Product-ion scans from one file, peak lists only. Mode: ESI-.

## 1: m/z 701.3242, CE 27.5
    peak 59.0126 / 46
    peak 71.0126 / 29
    peak 85.0284 / 14
    peak 87.0076 / 7
    peak 89.0232 / 28
    peak 101.0232 / 22
    peak 113.0234 / 14
    peak 119.0339 / 7
    peak 183.1387 / 10
    peak 211.1334 / 100
    peak 235.0817 / 8
    peak 397.1354 / 70
    peak 415.1456 / 28
    peak 609.2745 / 12

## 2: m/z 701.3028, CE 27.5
    peak 59.0125 / 40
    peak 61.9870 / 5
    peak 71.0126 / 39
    peak 72.9918 / 8
    peak 75.0075 / 29
    peak 85.0282 / 32
    peak 87.0075 / 9
    peak 89.0231 / 11
    peak 99.0075 / 11
    peak 101.0232 / 11
    peak 113.0233 / 33
    peak 175.0241 / 6
    peak 657.3127 / 100
    peak 658.3190 / 16

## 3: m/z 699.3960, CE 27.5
    peak 59.0125 / 4
    peak 71.0126 / 3
    peak 89.0234 / 2
    peak 101.0233 / 3
    peak 111.0806 / 3
    peak 127.1117 / 2
    peak 171.1019 / 100
    peak 172.1053 / 4
    peak 197.1178 / 13
    peak 235.0819 / 3
    peak 253.0927 / 11
    peak 291.1967 / 17
    peak 309.2071 / 31
    peak 310.2112 / 3

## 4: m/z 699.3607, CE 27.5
    peak 59.0125 / 20
    peak 61.9870 / 38
    peak 71.0126 / 9
    peak 89.0232 / 8
    peak 113.0233 / 6
    peak 171.1019 / 100
    peak 197.1181 / 11
    peak 209.1171 / 9
    peak 211.1340 / 19
    peak 233.1547 / 17
    peak 253.0928 / 14
    peak 291.1970 / 17
    peak 309.2081 / 33
    peak 621.3271 / 41

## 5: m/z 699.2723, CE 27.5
    peak 59.0126 / 56
    peak 71.0125 / 24
    peak 72.9918 / 7
    peak 75.0075 / 14
    peak 85.0284 / 16
    peak 89.0232 / 12
    peak 99.0077 / 7
    peak 99.0441 / 8
    peak 113.0234 / 20
    peak 209.1176 / 9
    peak 249.0615 / 16
    peak 267.0720 / 13
    peak 519.2085 / 34
    peak 699.2726 / 100

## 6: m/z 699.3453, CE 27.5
    peak 59.0125 / 28
    peak 71.0126 / 36
    peak 72.9919 / 8
    peak 75.0075 / 14
    peak 85.0283 / 24
    peak 87.0076 / 8
    peak 89.0232 / 11
    peak 99.0075 / 10
    peak 101.0234 / 8
    peak 113.0233 / 23
    peak 175.0394 / 7
    peak 287.2229 / 19
    peak 449.2757 / 19
    peak 699.3457 / 100

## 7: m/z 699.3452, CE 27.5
    peak 59.0126 / 21
    peak 71.0126 / 27
    peak 72.9919 / 8
    peak 75.0075 / 18
    peak 85.0283 / 20
    peak 87.0075 / 7
    peak 89.0232 / 6
    peak 99.0077 / 10
    peak 101.0233 / 7
    peak 113.0234 / 19
    peak 249.0618 / 7
    peak 287.2231 / 29
    peak 449.2759 / 22
    peak 699.3445 / 100

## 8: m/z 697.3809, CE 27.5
    peak 57.0331 / 6
    peak 59.0125 / 17
    peak 71.0126 / 29
    peak 72.9919 / 6
    peak 75.0075 / 36
    peak 85.0283 / 35
    peak 87.0076 / 9
    peak 89.0231 / 8
    peak 99.0075 / 10
    peak 101.0232 / 5
    peak 113.0234 / 34
    peak 175.0242 / 5
    peak 277.2174 / 20
    peak 697.3810 / 100

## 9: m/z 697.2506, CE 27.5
    peak 132.0207 / 18
    peak 134.0364 / 26
    peak 159.0443 / 7
    peak 160.0157 / 79
    peak 160.0520 / 22
    peak 161.0600 / 6
    peak 175.0393 / 87
    peak 175.0752 / 16
    peak 193.0500 / 22
    peak 329.1394 / 31
    peak 337.0928 / 100
    peak 338.0966 / 9
    peak 667.2402 / 21
    peak 697.2491 / 17

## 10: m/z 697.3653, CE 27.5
    peak 57.0333 / 6
    peak 59.0125 / 14
    peak 71.0125 / 24
    peak 72.9918 / 6
    peak 73.0282 / 5
    peak 75.0075 / 25
    peak 85.0283 / 31
    peak 87.0076 / 9
    peak 99.0076 / 8
    peak 101.0232 / 6
    peak 113.0233 / 24
    peak 119.0492 / 20
    peak 163.0392 / 14
    peak 697.3650 / 100

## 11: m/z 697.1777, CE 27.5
    peak 59.0125 / 100
    peak 71.0127 / 1
    peak 121.0284 / 2
    peak 171.1018 / 4
    peak 209.0454 / 1
    peak 289.1799 / 2

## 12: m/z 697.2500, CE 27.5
    peak 59.0125 / 12
    peak 71.0126 / 11
    peak 132.0207 / 18
    peak 134.0363 / 25
    peak 159.0440 / 8
    peak 160.0158 / 79
    peak 160.0520 / 21
    peak 175.0393 / 85
    peak 175.0753 / 18
    peak 193.0499 / 26
    peak 329.1363 / 33
    peak 337.0928 / 100
    peak 338.0960 / 8
    peak 697.2430 / 21

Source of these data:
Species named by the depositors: Albizia julibrissin
Instrument: Q Exactive
Data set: Reference metabolome of Albizia julibrissin, several tissues, redundant spectra removed
